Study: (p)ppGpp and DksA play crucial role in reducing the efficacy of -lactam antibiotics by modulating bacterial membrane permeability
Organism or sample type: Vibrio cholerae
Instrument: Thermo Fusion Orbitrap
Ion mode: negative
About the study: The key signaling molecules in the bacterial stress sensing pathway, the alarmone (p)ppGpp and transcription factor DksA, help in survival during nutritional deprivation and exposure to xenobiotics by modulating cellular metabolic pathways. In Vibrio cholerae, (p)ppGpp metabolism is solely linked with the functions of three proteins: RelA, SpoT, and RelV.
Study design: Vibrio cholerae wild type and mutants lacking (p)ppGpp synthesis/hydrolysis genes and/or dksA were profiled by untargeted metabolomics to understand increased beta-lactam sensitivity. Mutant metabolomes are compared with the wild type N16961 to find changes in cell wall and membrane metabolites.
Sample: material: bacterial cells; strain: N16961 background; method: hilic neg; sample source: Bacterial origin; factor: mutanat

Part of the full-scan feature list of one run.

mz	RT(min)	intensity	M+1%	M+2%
465.9263	4.84	1.5e4	-	-
518.7790	4.84	1.4e4	-	-
200.9807	4.84	1.2e4	-	-
342.8117	4.84	9.8e3	-	-
248.9106	4.84	9.6e3	-	-
345.0803	4.84	9.1e3	-	-
340.0723	4.84	8.6e3	-	-
406.8907	4.84	6.0e3	-	-
237.9158	4.84	4.7e3	-	-
179.0560	4.87	4.0e4	-	-
117.0310	4.87	2.6e4	-	-
117.0335	4.87	1.9e4	-	-
391.9939	4.87	1.8e4	-	-
266.8818	4.87	1.6e4	-	-
467.9236	4.87	1.4e4	-	-
393.9909	4.87	1.3e4	-	-
143.0348	4.87	9.4e3	-	-
414.7471	4.87	8.9e3	-	-
242.0519	4.87	8.6e3	-	-
505.8795	4.87	8.2e3	-	-
117.0936	4.87	6.5e3	-	-
541.8563	4.87	6.5e3	-	-
598.8320	4.87	5.8e3	-	-
270.8927	4.87	5.7e3	-	-
133.0504	4.87	5.5e3	-	-
431.9470	4.87	4.9e3	-	-
474.0437	4.90	3.0e4	14	35
117.0352	4.90	2.1e4	-	-
235.9186	4.90	1.6e4	-	-
288.8638	4.90	1.5e4	-	-
549.9735	4.90	1.3e4	-	-
532.7560	4.90	1.1e4	-	-
482.8025	4.90	9.5e3	-	-
616.8037	4.90	7.4e3	-	-
690.7361	4.90	6.9e3	-	-
120.0266	4.90	6.3e3	-	-
310.9492	4.90	6.2e3	-	-
348.9138	4.93	3.1e4	-	-
241.8842	4.93	2.3e4	-	-
252.9524	4.93	2.1e4	-	-
438.0671	4.93	1.9e4	-	-
547.9764	4.93	1.9e4	-	-
116.6831	4.93	1.7e4	-	-
534.7530	4.93	1.5e4	-	-
154.9751	4.93	1.3e4	-	-
496.7791	4.93	1.3e4	-	-
480.8050	4.93	1.2e4	-	-
366.0460	4.93	1.1e4	-	-
422.8465	4.93	1.0e4	-	-
370.9140	4.93	9.4e3	-	-
185.0067	4.93	8.7e3	-	-
503.8826	4.93	8.1e3	-	-
562.8552	4.93	7.8e3	-	-
578.8292	4.93	7.4e3	-	-
608.6859	4.93	7.0e3	-	-
511.9999	4.93	6.9e3	-	-
674.7623	4.93	6.7e3	-	-
117.0947	4.93	6.3e3	-	-
585.9325	4.93	6.2e3	-	-
350.9121	4.93	6.2e3	-	-
424.8622	4.93	5.8e3	-	-
661.8627	4.93	5.8e3	-	-
688.7387	4.93	5.6e3	-	-
364.0880	4.93	5.1e3	-	-
686.4771	4.93	5.0e3	-	-
190.9429	4.93	5.0e3	-	-
117.0034	4.96	3.0e4	-	-
281.8551	4.96	2.0e4	-	-
356.0172	4.96	1.9e4	-	-
117.0354	4.96	1.7e4	-	-
380.0616	4.96	1.6e4	-	-
283.0817	4.96	1.4e4	-	-
222.9627	4.96	1.3e4	-	-
214.9875	4.96	7.1e3	-	-
610.6832	4.96	6.7e3	-	-
424.8440	4.96	6.6e3	-	-
592.7121	4.96	5.9e3	-	-
416.7445	4.96	5.8e3	-	-
539.8592	4.96	5.6e3	-	-
290.8613	4.96	5.1e3	-	-
340.0432	4.96	4.8e3	-	-
340.8144	4.99	2.5e4	-	-
286.8666	4.99	2.3e4	-	-
187.0724	4.99	2.2e4	-	-
212.9339	4.99	2.2e4	-	-
360.7992	4.99	1.4e4	-	-
516.7818	4.99	8.8e3	-	-
250.9078	4.99	6.8e3	-	-
556.7353	4.99	6.6e3	-	-
615.7893	4.99	4.9e3	-	-
429.9498	4.99	4.6e3	-	-
119.0239	5.02	5.2e4	-	-
380.7677	5.02	1.2e4	-	-
364.7938	5.02	7.8e3	-	-
322.8433	5.02	7.7e3	-	-
312.8694	5.02	7.4e3	-	-
412.7499	5.02	7.2e3	-	-
420.7551	5.02	6.7e3	-	-
440.7239	5.02	5.4e3	-	-
606.6888	5.02	5.2e3	-	-
302.8405	5.05	3.9e4	-	-
304.8378	5.05	2.8e4	-	-
378.7703	5.05	2.5e4	-	-
338.8171	5.05	2.0e4	-	-
376.7731	5.05	2.0e4	-	-
436.7289	5.05	1.9e4	-	-
450.7058	5.05	1.7e4	-	-
526.6356	5.05	1.7e4	-	-
362.7964	5.05	1.5e4	-	-
512.6589	5.05	1.4e4	-	-
528.6328	5.05	1.3e4	-	-
438.7263	5.05	1.3e4	-	-
185.0567	5.05	1.1e4	-	-
524.6383	5.05	1.1e4	-	-
306.8354	5.05	1.0e4	-	-
377.1357	5.05	8.8e3	-	-
660.5244	5.05	8.5e3	-	-
92.0252	5.05	7.1e3	-	-
530.6305	5.05	6.4e3	-	-
510.6616	5.08	1.6e4	-	-
586.5916	5.08	1.2e4	-	-
201.1245	5.08	1.1e4	-	-
584.5943	5.08	1.0e4	-	-
658.5273	5.08	8.2e3	-	-
224.1657	5.08	8.0e3	-	-
494.6877	5.08	7.6e3	-	-
508.6646	5.08	7.6e3	-	-
676.4980	5.08	6.3e3	-	-
343.0000	5.08	5.3e3	-	-
220.9711	5.11	5.4e4	-	-
256.7672	5.11	5.2e4	-	-
260.7615	5.11	3.7e4	-	-
166.8348	5.11	3.4e4	-	-
182.8345	5.11	3.3e4	-	-
164.8377	5.11	2.9e4	-	-
173.0567	5.11	2.9e4	-	-
482.5594	5.11	2.6e4	-	-
336.6916	5.11	2.6e4	-	-
408.6269	5.11	2.5e4	-	-
242.7903	5.11	2.5e4	-	-
166.8365	5.11	2.4e4	-	-
161.8423	5.11	2.2e4	-	-
480.5621	5.11	2.1e4	-	-
240.7933	5.11	2.1e4	-	-
484.5567	5.11	2.1e4	-	-
159.8450	5.11	1.9e4	-	-
168.8319	5.11	1.6e4	-	-
216.0514	5.11	1.5e4	-	-
404.6324	5.11	1.4e4	-	-
320.7175	5.11	1.4e4	-	-
538.5210	5.11	1.4e4	-	-
558.4896	5.11	1.3e4	-	-
163.8394	5.11	1.3e4	-	-
692.3779	5.11	1.1e4	-	-
614.4509	5.11	1.1e4	-	-
394.6502	5.11	9.8e3	-	-
220.0828	5.11	9.7e3	-	-
202.9604	5.11	9.6e3	-	-
602.5657	5.11	9.4e3	-	-
704.3572	5.11	8.8e3	-	-
137.8918	5.11	8.8e3	-	-
172.8425	5.11	8.8e3	-	-
632.4222	5.11	8.6e3	-	-
338.6889	5.11	8.6e3	-	-
168.8575	5.11	8.5e3	-	-
174.8395	5.11	8.4e3	-	-
612.4539	5.11	8.3e3	-	-
159.0298	5.11	8.0e3	-	-
674.4071	5.11	7.6e3	-	-
412.6214	5.11	6.8e3	-	-
489.6615	5.11	6.8e3	-	-
146.9658	5.11	6.7e3	-	-
155.0461	5.11	6.2e3	-	-
702.3603	5.11	5.8e3	-	-
316.7230	5.14	4.2e4	-	-
318.7202	5.14	3.3e4	-	-
406.6297	5.14	2.5e4	-	-
259.8163	5.14	2.3e4	-	-
314.7260	5.14	2.2e4	-	-
392.6527	5.14	1.7e4	-	-
540.5180	5.14	1.6e4	-	-
390.6554	5.14	1.6e4	-	-
542.5153	5.14	1.5e4	-	-
464.5879	5.14	1.5e4	-	-
556.4919	5.14	1.4e4	-	-
468.5825	5.14	1.4e4	-	-
244.7875	5.14	1.3e4	-	-
300.7491	5.14	1.2e4	-	-
690.3808	5.14	1.1e4	-	-
262.7591	5.14	1.1e4	-	-
166.8331	5.14	1.0e4	-	-
410.6242	5.14	1.0e4	-	-
688.3835	5.14	1.0e4	-	-
544.5127	5.14	8.7e3	-	-
298.7520	5.14	8.4e3	-	-
616.4484	5.14	8.4e3	-	-
554.4950	5.14	8.3e3	-	-
473.2184	5.14	8.1e3	-	-
630.4249	5.14	8.1e3	-	-
686.3868	5.14	7.2e3	-	-
219.8455	5.14	7.0e3	-	-
708.3524	5.14	6.7e3	-	-
706.3548	5.14	6.5e3	-	-
211.0014	5.14	6.4e3	-	-
376.6788	5.14	6.4e3	-	-
988.1089	5.14	6.2e3	-	-
560.4867	5.14	5.4e3	-	-
153.8685	5.17	5.1e4	-	-
155.8655	5.17	3.8e4	-	-
330.6998	5.17	3.4e4	-	-
184.8315	5.17	3.1e4	-	-
119.9468	5.17	2.8e4	-	-
120.9276	5.17	1.6e4	-	-
261.8926	5.17	8.0e3	-	-
188.9717	5.17	7.2e3	-	-
676.4042	5.17	6.6e3	-	-
762.3166	5.17	5.9e3	-	-
167.0210	5.17	5.8e3	-	-
263.8896	5.17	5.6e3	-	-
221.8425	5.17	4.4e3	-	-
156.8657	5.17	4.4e3	-	-
118.9306	5.20	3.6e4	-	-
358.1986	5.20	2.0e4	-	-
137.9178	5.20	1.0e4	-	-
154.8686	5.20	7.8e3	-	-
478.5651	5.20	7.0e3	-	-
290.8406	5.20	6.4e3	-	-
117.9285	5.20	6.4e3	-	-
118.0409	5.20	6.0e3	-	-
990.1065	5.20	4.5e3	-	-
292.8379	5.20	4.4e3	-	-
217.1194	5.22	1.4e4	-	-
102.9567	5.22	1.3e4	-	-
130.9574	5.22	8.9e3	-	-
121.9438	5.22	8.0e3	-	-
289.0002	5.22	6.4e3	-	-
179.8418	5.22	6.0e3	-	-
178.9429	5.22	5.8e3	-	-
282.8089	5.22	5.5e3	-	-
227.1402	5.25	2.4e4	-	-
221.9764	5.25	1.0e4	-	-
159.0662	5.25	9.0e3	-	-
246.0209	5.25	7.1e3	-	-
300.8693	5.25	6.0e3	-	-
588.5892	5.25	5.9e3	-	-
108.0215	5.25	5.6e3	-	-
247.0405	5.28	3.3e4	-	-
258.1461	5.28	1.9e4	-	-
209.0667	5.28	1.5e4	-	-
302.7463	5.28	8.3e3	-	-
600.5684	5.31	9.9e3	-	-
442.8493	5.31	7.3e3	-	-
327.0935	5.31	6.4e3	-	-
332.9400	5.31	6.1e3	-	-
221.8525	5.31	6.0e3	-	-
534.7531	5.31	5.6e3	-	-
734.4570	5.31	5.2e3	-	-
264.8757	5.31	5.1e3	-	-
496.6850	5.31	5.0e3	-	-
257.0280	5.34	5.1e4	-	-
452.7030	5.34	2.4e4	-	-
193.8156	5.34	2.0e4	-	-
454.7004	5.34	1.6e4	-	-
458.8233	5.34	1.3e4	-	-
434.7315	5.34	1.2e4	-	-
460.8208	5.34	8.7e3	-	-
348.9137	5.34	7.6e3	-	-
326.8850	5.34	7.4e3	-	-
604.5634	5.34	6.5e3	-	-
568.6206	5.34	6.2e3	-	-
236.9785	5.34	5.7e3	-	-
218.9598	5.34	5.7e3	-	-
514.6563	5.34	5.4e3	-	-
570.6178	5.34	5.1e3	-	-
253.0931	5.37	1.2e4	-	-
205.0653	5.37	7.6e3	-	-
121.0390	5.37	5.2e3	-	-
100.0119	5.37	5.1e3	-	-
200.9807	5.37	4.5e3	-	-
150.0420	5.40	1.2e4	-	-
117.0350	5.40	7.8e3	-	-
318.0963	5.40	7.3e3	-	-
95.0249	5.40	6.2e3	-	-
178.8422	5.40	4.8e3	-	-
193.0717	5.40	4.5e3	-	-
514.6735	5.43	4.3e4	46	-
187.1088	5.43	1.1e4	-	-
280.8117	5.43	6.9e3	-	-
177.8447	5.43	6.8e3	-	-
297.0830	5.43	6.2e3	-	-
501.6659	5.46	4.4e4	55	-
112.8959	5.46	2.9e4	-	-
513.6655	5.46	2.7e4	54	-
158.8466	5.46	2.1e4	-	-
222.9681	5.46	1.9e4	-	-
466.5853	5.46	1.7e4	-	-
110.8999	5.46	1.7e4	-	-
856.9792	5.46	1.5e4	96	-
96.9219	5.46	1.1e4	-	-
146.8666	5.46	1.0e4	-	-
144.8695	5.46	9.8e3	-	-
166.8605	5.46	9.1e3	-	-
244.1305	5.46	9.0e3	-	-
311.0243	5.46	8.5e3	-	-
219.8554	5.46	7.5e3	-	-
221.0668	5.46	6.2e3	-	-
152.9365	5.46	5.7e3	-	-
220.9960	5.46	5.6e3	-	-
499.6499	5.49	4.4e4	37	-
146.0821	5.49	4.1e4	-	-
522.6708	5.49	3.0e4	43	-
200.0564	5.49	1.6e4	-	-
186.8286	5.49	9.3e3	-	-
170.9111	5.49	8.2e3	-	-
225.1861	5.49	6.5e3	-	-
182.0571	5.49	5.7e3	-	-
509.6632	5.52	4.9e4	35	-
924.4871	5.52	4.1e4	87	-
232.9755	5.52	2.6e4	-	-
196.0728	5.52	2.1e4	-	-
318.9760	5.52	1.7e4	-	-
214.0488	5.52	1.6e4	-	-
136.8629	5.52	7.7e3	-	-
190.0043	5.52	7.4e3	-	-
201.0769	5.52	7.1e3	-	-
157.8626	5.52	6.1e3	-	-
485.6341	5.52	5.9e3	-	-
394.9055	5.52	5.7e3	-	-
159.0298	5.52	5.0e3	-	-
390.2946	5.52	4.6e3	-	-
508.6551	5.55	5.1e4	41	-
256.9029	5.55	4.2e4	-	-
227.9368	5.55	3.7e4	-	-
113.0243	5.55	2.2e4	-	-
330.8355	5.55	2.0e4	-	-
143.0349	5.55	1.9e4	-	-
218.9469	5.55	1.8e4	-	-
240.9289	5.55	1.7e4	-	-
239.0774	5.55	1.6e4	-	-
258.9001	5.55	1.6e4	-	-
977.4964	5.55	1.4e4	70	-
406.7653	5.55	1.2e4	-	-
404.7681	5.55	1.2e4	-	-
316.8588	5.55	1.1e4	-	-
359.1198	5.55	1.1e4	-	-
225.0618	5.55	1.0e4	-	-
482.6953	5.55	9.7e3	-	-
923.0005	5.55	9.5e3	122	-
480.6979	5.55	9.5e3	-	-
163.0400	5.55	8.7e3	-	-
144.0664	5.55	7.8e3	-	-
388.7938	5.55	7.6e3	-	-
363.1200	5.55	6.5e3	-	-
466.7212	5.55	5.8e3	-	-
213.0172	5.55	5.7e3	-	-
334.8303	5.55	5.6e3	-	-
366.9477	5.55	5.3e3	-	-
271.9268	5.55	5.2e3	-	-
344.1829	5.58	3.6e4	19	-
253.9993	5.58	1.8e4	-	-
332.8328	5.58	1.7e4	-	-
152.9862	5.58	1.5e4	-	-
242.0519	5.58	1.5e4	-	-
314.8616	5.58	1.2e4	-	-
213.1245	5.58	1.1e4	-	-
390.7913	5.58	1.0e4	-	-
278.0438	5.58	9.9e3	-	-
134.0280	5.58	8.6e3	-	-
196.8114	5.58	8.5e3	-	-
408.7626	5.58	7.9e3	-	-
538.6566	5.58	7.2e3	-	-
464.7239	5.58	6.1e3	-	-
478.7005	5.58	6.1e3	-	-
194.9557	5.58	6.0e3	-	-
255.9967	5.58	6.0e3	-	-
155.0016	5.61	5.7e4	-	-
161.0454	5.61	5.2e4	-	-
234.9759	5.61	4.2e4	-	-
201.8020	5.61	4.1e4	-	-
203.1037	5.61	2.0e4	-	-
237.0149	5.61	1.1e4	-	-
494.6395	5.61	1.0e4	-	-
264.0338	5.61	8.0e3	-	-
160.0250	5.61	6.9e3	-	-
320.9732	5.61	6.2e3	-	-
467.2443	5.61	6.2e3	-	-
392.9085	5.61	6.0e3	-	-
124.0014	5.61	5.6e3	-	-
540.6539	5.61	4.8e3	-	-
556.6280	5.61	4.7e3	-	-
202.9874	5.64	4.7e4	-	-
244.0828	5.64	2.2e4	-	-
192.9586	5.64	1.9e4	-	-
252.9888	5.64	1.5e4	-	-
212.0331	5.64	1.2e4	-	-
254.9860	5.64	6.4e3	-	-
128.0045	5.64	6.1e3	-	-
390.6612	5.64	5.6e3	-	-
99.0450	5.64	5.0e3	-	-
374.6869	5.64	5.0e3	-	-
